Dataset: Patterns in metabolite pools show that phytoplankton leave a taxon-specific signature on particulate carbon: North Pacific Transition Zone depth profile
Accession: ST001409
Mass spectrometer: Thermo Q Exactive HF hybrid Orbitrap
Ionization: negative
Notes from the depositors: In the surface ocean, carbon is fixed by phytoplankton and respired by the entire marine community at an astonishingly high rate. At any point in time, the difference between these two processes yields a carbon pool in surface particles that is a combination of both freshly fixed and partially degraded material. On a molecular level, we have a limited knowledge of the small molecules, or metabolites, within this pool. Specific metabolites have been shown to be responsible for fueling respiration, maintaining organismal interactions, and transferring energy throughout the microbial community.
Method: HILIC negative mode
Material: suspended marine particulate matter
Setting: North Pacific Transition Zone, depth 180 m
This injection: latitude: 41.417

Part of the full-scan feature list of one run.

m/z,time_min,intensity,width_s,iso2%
60.870,14.24,5.6e5,6,-
90.970,14.27,9.1e5,25,-
60.967,14.42,1.2e6,7,-
60.983,14.42,1.0e6,17,-
61.017,14.44,6.3e5,6,-
103.998,14.49,1.6e6,12,-
149.008,14.53,1.9e6,4,-
103.998,14.53,1.8e6,6,-
118.941,14.53,5.1e5,7,-
171.991,14.58,1.3e6,6,-
60.983,14.58,1.1e6,22,-
60.008,14.60,2.7e6,91,-
195.932,14.61,8.3e5,31,-
96.714,14.63,1.7e6,6,-
61.001,14.63,8.5e5,11,-
96.959,14.64,1.8e9,30,-
196.923,14.64,2.7e7,30,-
98.963,14.64,1.5e7,29,-
97.958,14.64,1.4e7,30,-
292.896,14.64,9.0e6,19,-
196.931,14.64,4.7e6,30,-
195.927,14.64,4.6e6,29,-
505.857,14.64,2.0e6,18,-
97.205,14.64,1.7e6,26,-
140.977,14.64,1.3e6,6,-
407.890,14.64,1.3e6,14,-
735.846,14.64,7.4e5,14,-
198.927,14.64,5.8e5,22,-
507.853,14.64,5.3e5,12,-
194.927,14.66,2.8e8,30,-
98.955,14.66,8.3e7,30,-
79.956,14.66,7.2e6,26,-
176.917,14.66,3.6e6,28,-
390.863,14.66,1.7e6,17,-
620.851,14.66,1.3e6,18,-
95.951,14.66,1.0e6,16,-
60.967,14.66,8.8e5,15,-
330.843,14.66,8.0e5,27,-
95.983,14.66,7.4e5,5,-
100.959,14.66,7.0e5,20,-
60.869,14.66,5.6e5,12,-
178.912,14.66,5.4e5,15,-
294.891,14.67,1.2e6,19,-
111.946,14.67,7.1e5,15,-
97.963,14.69,2.8e6,28,-
84.008,14.70,8.5e5,31,-
96.714,14.72,1.8e6,11,-
103.039,14.72,5.2e5,314,-
96.983,14.72,5.0e5,10,-
97.009,14.73,1.5e6,11,-
97.029,14.73,6.5e5,25,-
227.560,14.73,6.4e5,23,-
314.878,14.73,5.2e5,42,-
83.024,14.75,9.5e5,15,-
176.997,14.75,8.7e5,13,-
61.017,14.75,7.1e5,14,-
198.919,14.75,6.7e5,28,-
107.035,14.81,1.3e6,17,-
96.870,14.83,5.9e5,29,-
96.977,14.86,2.4e6,29,-
216.909,14.92,1.9e6,53,-
96.714,14.92,1.3e6,9,-
114.935,14.92,9.8e5,194,-
60.870,14.92,7.7e5,13,-
125.899,14.97,7.2e5,43,-
60.983,15.00,8.1e5,13,-
123.901,15.01,1.7e6,194,-
109.040,15.01,9.7e5,12,-
176.997,15.01,7.5e5,9,-
107.035,15.04,1.3e6,8,-
145.051,15.04,6.5e5,7,-
60.983,15.07,9.9e5,12,-
106.040,15.09,3.1e6,10,-
125.899,15.09,6.7e5,7,-
60.870,15.11,6.3e5,8,-
61.115,15.15,8.1e5,9,-
125.899,15.20,7.2e5,38,-
106.040,15.25,3.9e6,4,-
107.035,15.25,1.8e6,5,-
83.024,15.25,1.3e6,4,-
109.040,15.25,1.2e6,4,-
132.056,15.25,7.8e5,7,-
145.051,15.25,6.8e5,6,-
91.029,15.25,6.4e5,7,-
60.870,15.28,7.4e5,8,-
60.983,15.30,1.0e6,22,-
61.115,15.33,9.0e5,15,-
118.941,15.41,6.2e5,40,-
337.907,15.53,7.7e5,213,-
115.076,15.55,5.1e5,126,-
60.983,15.57,8.0e5,4,-
106.040,15.60,3.1e6,11,-
107.035,15.60,1.1e6,7,-
83.024,15.60,1.0e6,4,-
109.040,15.60,1.0e6,7,-
91.029,15.60,4.9e5,7,-
60.967,15.61,1.0e6,11,-
98.955,15.67,4.8e6,6,-
88.987,15.67,2.2e6,21,-
60.983,15.71,1.0e6,24,-
346.873,15.71,5.7e5,57,-
106.040,15.74,3.1e6,5,-
107.035,15.74,1.3e6,4,-
109.040,15.74,9.2e5,3,-
132.056,15.74,7.3e5,8,-
98.955,15.78,4.7e6,10,-
60.967,15.80,1.0e6,6,-
125.899,15.80,6.5e5,111,-
83.024,15.81,9.9e5,4,-
61.017,15.81,7.6e5,7,-
145.051,15.81,6.4e5,9,-
60.870,15.86,6.8e5,24,-
98.955,15.94,3.7e6,4,-
61.017,15.97,7.3e5,7,-
98.955,15.99,4.0e6,7,-
60.967,15.99,9.6e5,8,-
60.983,16.13,1.0e6,13,-
60.870,16.16,6.1e5,11,-
107.035,16.20,8.0e5,5,-
106.040,16.22,3.5e6,5,-
83.024,16.22,1.3e6,4,-
91.029,16.22,5.7e5,5,-
68.013,16.22,5.2e5,5,-
106.040,16.30,3.4e6,5,-
107.035,16.30,1.2e6,5,-
132.056,16.30,6.9e5,5,-
145.051,16.30,6.3e5,12,-
60.983,16.33,1.1e6,9,-
60.870,16.33,7.9e5,3,-
114.935,16.36,7.6e5,4,-
60.983,16.39,9.9e5,4,-
116.928,16.49,9.7e5,23,-
60.983,16.50,9.9e5,6,-
60.983,16.55,1.1e6,7,-
61.017,16.59,7.2e5,16,-
60.967,16.66,9.3e5,9,-
114.935,16.66,7.9e5,6,-
61.002,16.74,5.3e5,15,-
145.051,16.74,5.1e5,10,-
106.040,16.75,2.7e6,6,-
60.983,16.75,1.1e6,9,-
107.035,16.75,1.0e6,5,-
60.870,16.75,7.6e5,14,-
132.056,16.75,5.5e5,10,-
336.860,16.83,5.0e5,92,-
60.983,16.85,9.6e5,8,-
60.870,16.89,7.1e5,7,-
116.928,16.94,1.5e6,32,-
60.967,16.96,1.2e6,15,-
61.017,16.96,8.9e5,11,-
60.870,16.97,6.3e5,18,-
60.008,16.99,2.2e6,127,-
98.966,17.07,3.8e6,10,-
114.935,17.07,9.9e5,44,-
106.040,17.08,3.7e6,13,-
107.035,17.08,1.2e6,5,-
132.056,17.08,7.3e5,18,-
145.051,17.08,6.8e5,6,-
61.001,17.10,7.0e5,8,-
98.966,17.18,3.7e6,5,-
60.983,17.19,1.1e6,7,-
98.966,17.24,4.0e6,25,-
61.002,17.24,7.3e5,10,-
60.870,17.26,7.2e5,8,-
90.970,17.27,7.4e5,130,-
107.035,17.33,1.1e6,4,-
109.040,17.33,1.1e6,7,-
83.024,17.33,1.0e6,10,-
145.051,17.33,6.1e5,5,-
60.983,17.37,1.1e6,8,-
61.002,17.49,8.3e5,5,-
83.024,17.57,1.2e6,6,-
109.040,17.57,1.1e6,7,-
91.029,17.59,4.9e5,19,-
60.967,17.65,1.3e6,10,-
114.935,17.65,8.7e5,34,-
259.840,17.68,8.5e5,15,-
60.983,17.70,1.0e6,14,-
99.925,17.71,7.4e5,15,-
216.854,17.73,1.1e6,9,-
114.933,17.73,6.5e5,12,-
116.928,17.75,1.3e7,12,-
134.894,17.75,3.2e6,11,-
196.885,17.75,1.7e6,12,-
117.928,17.75,1.5e6,11,-
136.891,17.75,9.9e5,11,-
62.996,17.76,7.7e6,652,-
106.040,17.76,2.8e6,21,-
143.915,17.76,5.2e5,15,-
135.944,17.79,5.3e5,107,-
60.870,17.81,7.4e5,12,-
60.983,17.86,1.1e6,16,-
98.966,17.92,4.1e6,27,-
115.076,18.00,5.7e5,224,-
60.983,18.03,1.2e6,19,-
61.002,18.03,8.9e5,7,-
107.035,18.08,9.4e5,9,-
132.056,18.08,6.0e5,15,-
98.966,18.12,2.6e6,5,-
60.870,18.17,8.1e5,10,-
98.966,18.19,2.8e6,4,-
60.967,18.22,1.2e6,12,-
61.017,18.22,9.2e5,15,-
83.024,18.25,1.1e6,4,-
98.966,18.26,2.9e6,5,-
96.959,18.33,1.5e8,4,-
194.927,18.33,3.0e7,4,-
98.955,18.33,6.8e6,4,-
196.923,18.33,2.5e6,6,-
118.941,18.33,1.3e6,115,-
143.915,18.33,1.1e6,5,-
97.958,18.33,1.0e6,5,-
99.925,18.33,9.3e5,4,-
83.024,18.37,1.4e6,8,-
107.035,18.37,1.3e6,4,-
60.870,18.37,6.6e5,8,-
145.051,18.37,6.0e5,6,-
98.966,18.40,3.6e6,5,-
132.056,18.43,7.0e5,8,-
125.899,18.51,5.1e5,62,-
60.983,18.54,9.9e5,9,-
106.040,18.62,3.2e6,12,-
60.983,18.67,1.2e6,8,-
60.967,18.67,9.2e5,9,-
61.017,18.67,6.8e5,4,-
60.870,18.73,7.1e5,8,-
60.008,18.75,2.3e6,69,-
123.901,18.81,1.2e6,139,-
60.983,18.84,1.2e6,10,-
114.935,18.84,9.1e5,174,-
98.966,18.87,3.8e6,54,-
60.967,18.87,1.1e6,17,-
106.040,18.94,3.1e6,4,-
60.983,18.98,1.1e6,10,-
106.040,19.00,3.5e6,4,-
107.035,19.00,1.2e6,7,-
132.056,19.00,7.3e5,7,-
91.029,19.00,6.9e5,12,-
96.959,19.05,5.1e6,6,-
83.024,19.07,2.3e6,4,-
109.040,19.07,1.6e6,6,-
68.013,19.07,9.9e5,8,-
145.051,19.07,7.2e5,8,-
136.051,19.07,6.0e5,8,-
92.024,19.07,5.8e5,8,-
82.029,19.07,5.2e5,8,-
60.983,19.08,1.0e6,10,-
60.983,19.17,1.1e6,11,-
61.001,19.22,1.2e6,13,-
60.967,19.24,1.2e6,15,-
106.040,19.30,4.8e6,6,-
91.029,19.30,6.0e5,7,-
107.035,19.32,1.4e6,6,-
109.040,19.32,1.2e6,5,-
132.056,19.32,7.2e5,7,-
145.051,19.32,6.3e5,6,-
60.992,19.34,6.9e8,652,-
82.029,19.34,5.4e5,8,-
238.892,19.43,7.8e5,11,-
60.008,19.46,2.3e6,109,-
60.983,19.51,1.0e6,11,-
61.002,19.51,5.1e5,7,-
60.870,19.54,6.2e5,9,-
148.051,19.54,5.8e5,5,-
136.051,19.54,5.2e5,6,-
92.024,19.54,4.9e5,5,-
60.983,19.65,1.1e6,10,-
61.002,19.70,5.1e5,7,-
60.870,19.73,8.4e5,9,-
94.980,19.81,7.5e5,332,-
61.017,19.83,7.1e5,7,-
135.944,19.83,5.3e5,143,-
60.983,19.86,1.3e6,9,-
106.040,19.91,4.0e6,9,-
109.040,19.91,1.5e6,11,-
107.035,19.91,1.4e6,10,-
83.024,19.91,1.3e6,8,-
132.056,19.91,8.4e5,12,-
68.013,19.91,7.3e5,5,-
92.024,19.91,5.7e5,8,-
145.051,19.91,5.6e5,7,-
96.959,19.94,5.1e6,10,-
60.870,19.97,7.6e5,10,-
61.017,19.97,5.7e5,16,-
96.959,20.02,4.1e6,4,-
98.966,20.16,3.2e6,64,-
60.983,20.17,1.1e6,17,-
96.959,20.20,4.0e6,6,-
60.967,20.20,1.2e6,5,-
61.018,20.22,5.3e5,12,-
61.995,20.25,1.0e7,650,-
60.870,20.25,6.8e5,7,-
96.959,20.27,3.6e6,4,-
106.040,20.36,4.2e6,17,-
107.035,20.36,1.5e6,16,-
145.051,20.36,7.8e5,16,-
131.035,20.36,5.1e5,15,-
60.967,20.42,1.1e6,4,-
61.001,20.47,1.3e6,161,-
60.967,20.50,1.1e6,9,-
96.959,20.52,3.8e6,8,-
116.928,20.52,6.1e5,6,-
83.024,20.55,1.6e6,8,-
109.040,20.55,1.4e6,18,-
136.051,20.55,5.1e5,16,-
60.983,20.56,1.1e6,9,-
96.959,20.58,3.9e6,5,-
90.970,20.61,1.4e6,173,-
60.983,20.64,9.7e5,8,-
60.870,20.64,8.3e5,9,-
145.051,20.69,6.4e5,4,-
96.959,20.71,3.5e6,10,-
60.967,20.77,1.3e6,13,-
61.017,20.77,1.1e6,13,-
61.017,20.80,5.7e5,11,-
96.959,20.83,3.8e6,13,-
60.983,20.83,1.1e6,17,-
60.870,20.86,7.3e5,17,-
60.983,20.88,1.1e6,15,-
83.024,20.99,1.9e6,4,-
109.040,20.99,1.8e6,9,-
68.013,20.99,1.1e6,4,-
82.029,20.99,5.2e5,7,-
65.013,20.99,5.1e5,25,-
156.943,21.00,5.3e5,139,-
60.008,21.05,2.3e6,83,-
96.959,21.07,3.5e6,5,-
96.959,21.19,3.4e6,8,-
60.983,21.21,1.1e6,11,-
60.870,21.25,6.8e5,10,-
60.983,21.32,9.5e5,9,-
96.959,21.33,3.4e6,15,-
98.966,21.35,3.0e6,91,-
61.001,21.35,1.0e6,10,-
222.915,21.35,5.2e5,136,-
60.870,21.38,8.2e5,17,-
106.040,21.46,5.0e6,17,-
107.035,21.46,1.9e6,6,-
132.056,21.46,1.1e6,21,-
145.051,21.46,8.7e5,6,-
148.051,21.46,8.0e5,5,-
136.051,21.46,7.2e5,6,-
122.035,21.46,6.1e5,6,-
163.062,21.46,6.0e5,6,-
120.056,21.46,5.1e5,6,-
105.045,21.46,5.0e5,6,-
131.035,21.46,5.0e5,6,-
60.983,21.49,1.2e6,13,-
82.029,21.55,5.9e5,20,-
60.967,21.60,1.1e6,8,-
61.017,21.61,1.1e6,9,-
114.935,21.72,7.5e5,39,-
60.983,21.82,1.2e6,11,-
100.985,21.96,3.3e6,8,-
